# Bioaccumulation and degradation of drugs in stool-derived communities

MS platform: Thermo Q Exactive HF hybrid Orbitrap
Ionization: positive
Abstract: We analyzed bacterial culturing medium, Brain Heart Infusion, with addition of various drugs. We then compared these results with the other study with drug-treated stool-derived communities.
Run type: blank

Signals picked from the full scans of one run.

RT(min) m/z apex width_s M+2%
1.99 195.9936 6.1e4 32 -
1.99 181.1336 5.2e4 3 -
1.99 140.0820 4.9e4 12 -
1.99 188.1284 4.8e4 13 -
1.99 361.9077 4.3e4 12 -
1.99 144.1133 3.8e4 3 -
1.99 232.0269 3.6e4 7 -
1.99 211.1081 3.0e4 4 -
2.00 376.2121 1.3e5 3 -
2.00 130.0977 9.9e4 16 -
2.00 156.1134 7.7e4 16 -
2.00 132.0657 6.4e4 6 -
2.00 171.1381 5.7e4 6 -
2.00 174.1278 5.6e4 7 -
2.00 155.1067 4.0e4 4 -
2.00 214.0309 1.4e5 9 -
2.00 135.1290 1.2e5 2 -
2.00 341.9239 8.1e4 9 -
2.00 117.0661 6.5e4 35 -
2.00 332.8932 5.7e4 18 -
2.00 212.1183 5.4e4 5 -
2.00 241.0020 5.4e4 10 -
2.00 178.0355 5.1e4 12 -
2.01 114.0916 9.6e5 2 -
2.01 88.0761 8.0e5 33 -
2.01 134.1177 1.4e5 5 -
2.01 196.1799 1.3e5 14 -
2.01 184.1082 1.0e5 14 -
2.01 173.1285 7.3e4 19 -
2.01 385.3511 5.7e4 13 -
2.01 140.1071 5.1e4 21 -
2.01 219.1574 4.8e4 11 -
2.01 180.1018 4.1e4 2 -
2.01 198.2363 4.0e4 20 -
2.01 246.2429 3.6e4 4 -
2.02 100.0760 1.0e6 6 -
2.02 98.9845 5.6e4 14 -
2.02 124.0759 4.4e4 9 -
2.02 154.1227 3.9e4 8 -
2.02 107.0495 3.9e4 8 -
2.02 218.9812 5.5e4 4 -
2.02 330.9312 5.0e4 6 -
2.03 442.4007 1.2e5 10 -
2.03 151.0867 5.4e4 7 -
2.03 172.0969 5.1e4 2 -
2.03 138.1026 4.4e4 6 -
2.03 209.0920 3.3e4 3 -
2.04 295.8709 7.8e4 6 -
2.04 137.9878 5.0e4 3 -
2.04 85.0765 4.5e4 10 -
2.04 409.8204 3.8e4 6 -
2.04 152.0818 3.8e4 7 -
2.04 119.0854 3.4e4 6 -
2.04 214.1018 2.3e5 3 -
2.04 196.2214 7.1e4 5 -
2.04 71.0609 6.2e4 7 -
2.04 386.8742 6.1e4 15 -
2.04 123.0807 5.3e4 10 -
2.04 228.0688 4.0e4 2 -
2.04 181.1222 3.2e4 3 -
2.05 96.9723 4.2e4 7 -
2.05 109.5218 3.8e4 4 -
2.05 144.1132 3.8e4 2 -
2.05 318.7927 3.3e4 4 -
2.06 77.0395 1.5e5 7 -
2.06 181.0972 4.5e4 11 -
2.06 101.0713 7.9e5 16 -
2.06 182.9406 5.7e4 9 -
2.06 371.8503 4.3e4 7 -
2.06 144.0810 3.8e4 4 -
2.07 106.0866 7.6e5 1 -
2.07 168.0656 2.0e5 6 -
2.07 214.0339 1.2e5 11 -
2.07 103.0618 6.3e4 3 -
2.07 595.5886 5.5e4 9 -
2.07 330.8238 3.7e4 4 -
2.07 240.2075 3.7e4 3 -
2.07 165.1024 3.5e4 8 -
2.08 120.0810 9.3e5 107 -
2.08 223.0537 9.0e4 27 -
2.08 337.1428 4.7e4 11 -
2.08 158.9724 4.1e4 8 -
2.08 199.1444 3.9e4 9 -
2.08 170.1290 7.0e4 3 -
2.08 235.1541 5.9e4 23 -
2.08 354.7692 4.8e4 8 -
2.08 209.1538 3.9e4 4 -
2.08 177.0547 3.1e4 4 -
2.09 201.9759 4.0e4 5 -
2.09 181.0335 3.9e4 2 -
2.09 111.0444 3.7e4 9 -
2.09 251.1277 3.1e4 2 -
2.10 134.0602 5.3e4 9 -
2.10 184.1333 4.9e4 23 -
2.10 89.0795 4.1e4 5 -
2.10 291.8844 4.0e4 3 -
2.10 197.0010 3.8e4 4 -
2.11 60.0562 2.6e5 14 -
2.11 380.8869 6.0e4 6 -
2.11 235.1693 5.5e4 3 -
